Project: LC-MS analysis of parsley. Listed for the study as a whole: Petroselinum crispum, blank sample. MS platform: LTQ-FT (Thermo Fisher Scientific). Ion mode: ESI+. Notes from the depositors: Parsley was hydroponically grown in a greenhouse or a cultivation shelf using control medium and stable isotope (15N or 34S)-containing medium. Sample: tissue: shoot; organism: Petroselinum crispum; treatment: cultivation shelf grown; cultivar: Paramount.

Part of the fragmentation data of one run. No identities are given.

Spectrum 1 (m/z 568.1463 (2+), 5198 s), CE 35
m/z           Height (%)
---------------------------
433.0833      100
398.9977      79
533.5239      61
797.1200      59
432.4507      56
364.8638      49
330.9790      48
534.1894      36
202.9925      36
796.1416      34
398.3573      23
271.0787      21
729.0248      13
795.3017      11
727.9675      8
500.0885      7
499.4433      5
549.3372      4
419.4283      3
453.1017      3
741.1097      3
550.4118      2
661.1295      2

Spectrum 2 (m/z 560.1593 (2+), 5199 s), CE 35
m/z           Height (%)
---------------------------
526.0777      100
492.0634      25
425.0629      20
391.0128      15
357.0515      10
781.0790      7
323.2662      6
399.6575      5
433.7109      4
203.0217      4
365.6613      3
424.4584      3
458.1230      3
713.0643      3
271.1607      3
425.6999      3
391.6390      3
541.4296      2

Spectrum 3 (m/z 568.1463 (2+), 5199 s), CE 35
m/z           Height (%)
---------------------------
432.9232      100
399.2634      53
797.0511      40
534.1728      37
364.9089      35
331.0419      28
433.6238      25
203.0054      25
533.5090      23
796.1611      20
398.6520      17
271.0640      12
798.0710      11
365.5518      8
331.7219      8
729.0827      7
499.6852      6
728.3180      4
730.0563      3
550.1980      2

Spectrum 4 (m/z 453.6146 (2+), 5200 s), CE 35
m/z           Height (%)
---------------------------
412.0796      100
419.2879      9
417.2562      8
435.3605      7
337.2844      6
425.8155      5
408.3560      5
370.1355      4
432.5909      4
278.9226      4
243.0132      4
444.4750      4
393.6493      4
239.9796      3
277.3227      3
436.1802      3
396.7656      3
283.9949      3
428.8361      3
200.3178      3
356.4688      3
217.1357      3
399.3355      2

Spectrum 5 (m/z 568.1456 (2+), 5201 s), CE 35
m/z           Height (%)
---------------------------
432.8583      100
398.8522      66
533.7217      61
797.0010      45
330.9329      33
365.1517      23
202.9978      20
795.9705      20
271.0755      15
364.4845      14
499.6921      10
728.9713      9
795.0730      4
728.0462      4
661.0374      3
407.1304      2

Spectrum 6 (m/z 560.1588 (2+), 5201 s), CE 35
m/z           Height (%)
---------------------------
526.1331      100
492.1544      28
425.1738      25
391.1404      17
357.1227      8
781.0682      8
323.0950      7
433.8337      6
458.0994      6
203.0700      4
399.5032      3
713.0247      2
331.6735      2
271.0306      2
365.4281      2

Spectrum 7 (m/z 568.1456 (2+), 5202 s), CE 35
m/z           Height (%)
---------------------------
433.0880      100
398.9257      46
533.7799      44
797.0462      31
364.9255      26
330.9894      24
796.1191      19
202.9846      18
798.1114      13
399.5624      13
271.0410      12
534.6293      7
729.0358      7
365.6329      6
331.6978      6
499.6987      5
727.8793      3
729.9960      3

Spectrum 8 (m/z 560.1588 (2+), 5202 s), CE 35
m/z           Height (%)
---------------------------
526.2051      100
492.2010      26
425.0980      18
391.1736      17
357.1513      10
781.1138      6
425.7318      6
323.2593      6
458.1326      4
399.7809      3
203.0800      3
434.3618      3
365.6718      3
713.1127      2
433.7331      2
271.1340      2

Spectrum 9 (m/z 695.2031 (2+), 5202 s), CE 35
m/z           Height (%)
---------------------------
560.0983      100
525.9749      4

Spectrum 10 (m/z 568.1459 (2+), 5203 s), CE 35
m/z           Height (%)
---------------------------
432.9575      100
399.0622      69
533.8593      42
796.9957      39
364.9135      28
331.0114      27
203.0331      21
433.6160      18
795.9639      16
271.1097      13
798.1157      11
499.7402      8
729.0308      7
331.7249      6
365.6522      6
534.6000      6
533.1676      4
728.0545      3
729.9953      2

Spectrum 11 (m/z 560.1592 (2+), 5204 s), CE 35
m/z           Height (%)
---------------------------
526.1898      100
492.2021      23
425.1395      21
391.1635      16
357.2505      9
323.1967      7
781.0958      6
399.8330      4
203.0560      4
433.6530      4
271.1322      3
782.1118      3
458.0255      2
365.8624      2

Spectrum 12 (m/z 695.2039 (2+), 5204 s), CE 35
m/z           Height (%)
---------------------------
560.0970      100
526.0679      5

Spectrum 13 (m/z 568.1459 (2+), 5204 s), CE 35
m/z           Height (%)
---------------------------
433.2006      100
398.9952      40
797.0889      28
533.9863      24
364.9716      23
331.1957      21
203.0454      18
399.6363      16
534.7684      15
798.0430      13
271.0019      10
365.7624      10
796.4731      9
798.9689      6
729.0321      5
499.9595      3
598.0466      3
500.8059      2
453.2485      2

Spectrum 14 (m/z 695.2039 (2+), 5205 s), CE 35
m/z           Height (%)
---------------------------
560.0858      100
526.0308      2

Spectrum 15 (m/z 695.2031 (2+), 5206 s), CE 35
m/z           Height (%)
---------------------------
560.1563      100
526.0635      4
425.1353      3

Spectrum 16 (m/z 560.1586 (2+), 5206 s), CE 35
m/z           Height (%)
---------------------------
526.2209      100
492.2068      26
425.2110      22
391.2275      15
357.1732      8
781.1227      7
323.1348      5
458.1999      4
202.9878      4
399.8900      4
433.5743      3
271.0699      2
782.0667      2
434.1911      2

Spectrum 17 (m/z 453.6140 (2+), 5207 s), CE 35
m/z           Height (%)
---------------------------
412.1458      100
435.3627      83
255.5072      36
365.1387      29
428.9880      28
397.5187      19
419.0976      19
277.2740      18
422.8386      15
209.2054      13
271.6551      13
267.2581      12
429.7282      12
405.6105      11
391.5215      10
341.3420      9
351.1595      9
369.4988      9
396.4974      9
324.0848      7

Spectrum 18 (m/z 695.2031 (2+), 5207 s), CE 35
m/z           Height (%)
---------------------------
560.0666      100

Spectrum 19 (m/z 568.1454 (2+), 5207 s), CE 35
m/z           Height (%)
---------------------------
433.0427      100
399.0317      48
534.2090      41
797.0721      39
365.1411      35
433.7714      29
331.2270      26
203.0137      21
399.6404      21
798.0754      18
271.0415      13
729.0227      7
796.3180      6
798.9956      6
535.1652      5
533.6059      4
500.1699      4
730.0535      3
598.0820      3
272.0919      2
501.0834      2

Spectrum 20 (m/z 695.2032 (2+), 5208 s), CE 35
m/z           Height (%)
---------------------------
560.0521      100
560.6906      2

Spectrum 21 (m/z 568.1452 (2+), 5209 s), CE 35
m/z           Height (%)
---------------------------
433.1845      100
399.1514      57
797.0587      32
365.1888      27
534.0240      26
331.2526      23
203.0362      18
798.0676      15
534.8101      13
271.0658      11
796.3559      8
729.0380      6
434.1185      4
799.0099      4
500.2090      4
730.0858      3
400.1863      2
204.0605      2

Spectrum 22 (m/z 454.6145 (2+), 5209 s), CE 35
m/z           Height (%)
---------------------------
413.0181      100
436.3614      44
408.1028      29
198.1612      26
420.3518      22
300.2363      15
433.9790      15
202.1894      12
437.0997      12
201.2490      11
430.2542      11
252.1819      9
291.2615      9
322.4915      9
424.4360      8
313.5070      8
354.1943      6
258.8581      6
397.9279      5
355.4714      5
271.2491      5
446.3012      5
165.1960      5
352.8955      5
423.3745      4
319.0857      4
253.1719      4
363.1660      4
341.4839      4
366.5274      4
210.9914      4
298.4950      4
285.2487      4
442.7411      3
368.9520      3
396.1345      3

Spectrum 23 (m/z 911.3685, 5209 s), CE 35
m/z           Height (%)
---------------------------
271.0658      100
519.0930      72
825.4073      8
433.2195      7
663.3889      7
475.1564      6
313.1611      4
645.2579      4
892.8701      3
501.0994      2
367.0963      2
867.6375      2
631.5629      2

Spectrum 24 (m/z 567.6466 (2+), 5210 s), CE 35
m/z           Height (%)
---------------------------
533.4807      100
796.0516      71
432.3060      71
398.3503      46
202.9822      38
364.3876      33
330.4310      30
271.0700      25
399.1198      23
433.0637      22
796.9750      18
795.0562      15
728.0394      15
331.1903      15
499.4736      14
365.1494      10
534.2689      9
549.3862      7
339.0416      6
729.0161      5
407.0373      4
465.5021      3
500.1509      2
727.0896      2
441.2231      2

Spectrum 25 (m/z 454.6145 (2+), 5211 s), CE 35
m/z           Height (%)
---------------------------
413.1281      100
436.2409      52
420.2663      47
198.2616      26
430.6913      18
313.2621      16
411.3222      11
407.3590      10
371.3988      9
370.2883      9
397.4684      9
318.6608      8
434.1813      7
539.6346      7
386.7700      7
254.1675      6
267.8767      6
395.3195      5
412.0140      5
232.2203      5
299.8651      5
410.2360      4
391.4403      4
287.4699      4
292.0190      4
385.9763      4
418.6336      4
360.5297      4
403.5666      4
461.3773      4
253.0967      4
207.3464      4
368.4388      4
614.9465      4
137.0221      3
200.0732      3

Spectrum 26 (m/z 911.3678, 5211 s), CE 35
m/z           Height (%)
---------------------------
271.0611      100
519.1830      72
825.2290      11
663.5057      9
433.2460      5
893.5882      4
475.1310      4
867.3448      3
501.3096      3
645.5548      2

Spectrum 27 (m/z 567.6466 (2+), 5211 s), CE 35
m/z           Height (%)
---------------------------
533.5738      100
796.0445      57
432.7330      54
398.3702      36
203.0055      32
330.4401      26
364.3411      26
431.9269      24
499.3987      21
270.9833      18
797.0860      15
795.0950      14
399.1459      12
728.0443      10
331.2109      9
364.9814      8
407.0682      5
373.2181      4
549.3549      4
441.2195      4
339.0241      3
729.0742      3
500.1677      3
465.8246      2

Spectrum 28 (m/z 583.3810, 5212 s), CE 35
m/z           Height (%)
---------------------------
515.4083      100
447.8285      3

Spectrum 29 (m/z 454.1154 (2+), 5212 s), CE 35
m/z           Height (%)
---------------------------
412.9064      100
435.6660      50
436.3263      50
407.8575      19
430.9055      17
359.4219      15
300.3745      15
433.2387      14
393.4101      13
209.9055      13
310.5747      13
382.0494      13
394.3838      13
313.9423      12
423.8178      11
365.4058      11
391.6158      11
318.2982      11
319.2772      11
409.3980      10
311.2626      9
347.1785      9
400.3793      9
369.0754      9
329.5871      9
258.4021      8
370.0569      7
315.1567      7
355.7385      7
288.8834      6

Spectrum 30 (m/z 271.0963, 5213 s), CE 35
m/z           Height (%)
---------------------------
203.0296      100

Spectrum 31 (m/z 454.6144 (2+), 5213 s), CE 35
m/z           Height (%)
---------------------------
412.9906      100
436.4115      31
430.7082      17
437.2960      13
420.3997      13
291.4327      8
408.1733      6
411.4233      4
315.2117      4
367.4671      4
637.1963      4
282.2625      3
364.9372      3
162.3860      3
386.4533      3
405.1555      3
399.5824      3
313.3814      3
337.4586      3
424.0851      3
369.0958      3
426.5555      3
443.2203      3
427.2762      3
171.3269      2
444.4552      2
440.3747      2
433.7296      2
310.2429      2

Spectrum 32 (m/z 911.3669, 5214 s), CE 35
m/z           Height (%)
---------------------------
271.0614      100
519.2270      51
825.2889      14
433.1231      10
475.2087      7
663.3123      6
313.1718      6
892.9763      4
501.1151      3
375.3231      2

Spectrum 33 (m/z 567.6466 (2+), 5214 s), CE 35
m/z           Height (%)
---------------------------
533.5572      100
432.3301      57
796.0234      53
398.3414      43
202.9581      32
364.6788      28
433.1707      23
399.0873      23
330.4608      17
271.0721      17
499.5168      16
797.0992      14
795.1400      12
331.1714      11
363.9933      9
728.0593      8
728.9659      5
441.1077      5
549.4480      4
407.1696      4
373.4328      3
339.1129      3
500.3909      3
727.3507      3
465.4309      3

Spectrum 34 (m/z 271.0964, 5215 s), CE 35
m/z           Height (%)
---------------------------
202.9841      100

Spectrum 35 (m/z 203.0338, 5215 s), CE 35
m/z           Height (%)
---------------------------
158.9496      100
146.9242      42
175.0355      31
130.9581      22

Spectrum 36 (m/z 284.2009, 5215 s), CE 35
m/z           Height (%)
---------------------------
156.9890      100
256.2499      58
155.9968      33
129.9735      23
200.1523      22
186.0349      18
266.3143      13
199.1038      12
158.0591      11
171.9744      8
185.0715      8
242.1509      8
254.1989      7
168.1028      7
170.0363      6
184.0512      6
122.0060      5
198.0697      4
213.1592      4
182.1177      4
171.0689      3
174.0869      3
161.0723      3
212.1443      3
228.2222      3
162.0183      3
183.0872      3
214.1306      3
176.0985      3
160.0764      3
243.2337      3
144.0936      2
265.1967      2
187.1029      2
94.0034       2
154.8994      2

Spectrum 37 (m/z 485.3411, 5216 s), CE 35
m/z           Height (%)
---------------------------
467.4142      100
457.4851      63
343.2825      47
359.2941      34
387.3501      30
373.2224      23
401.2978      19
429.4992      18
357.3022      18
386.3158      18
261.1259      16
271.1478      16
259.2433      15
355.2139      12
243.1575      12
315.2084      12
333.3478      11
403.4012      10
441.5384      10
339.3463      10
341.3072      10
400.2267      9
231.0785      9
327.3037      9
439.3404      9
255.2249      8
205.1051      8
371.2282      8
369.2204      8
203.0070      7
165.0792      7
319.3823      7
383.4253      7
233.1256      7
427.0825      7
325.0507      7

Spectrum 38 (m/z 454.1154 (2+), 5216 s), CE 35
m/z           Height (%)
---------------------------
413.2586      100
420.0891      51
408.1876      49
427.1209      40
354.3983      37
369.2278      37
435.6314      33
436.4076      27
393.2296      20
363.1558      20
417.2208      20
421.5916      18
357.5045      15
242.8696      15
368.4628      15
425.9864      14
396.9771      14
326.7639      12
175.3242      12
221.0320      12
311.4150      12
298.3024      12
322.2032      11
353.3062      11
284.4590      10
352.5026      9
406.5020      9

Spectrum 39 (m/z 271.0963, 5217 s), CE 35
m/z           Height (%)
---------------------------
202.9909      100

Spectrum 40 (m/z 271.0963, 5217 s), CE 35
m/z           Height (%)
---------------------------
202.9985      100
204.0634      13
215.0857      2
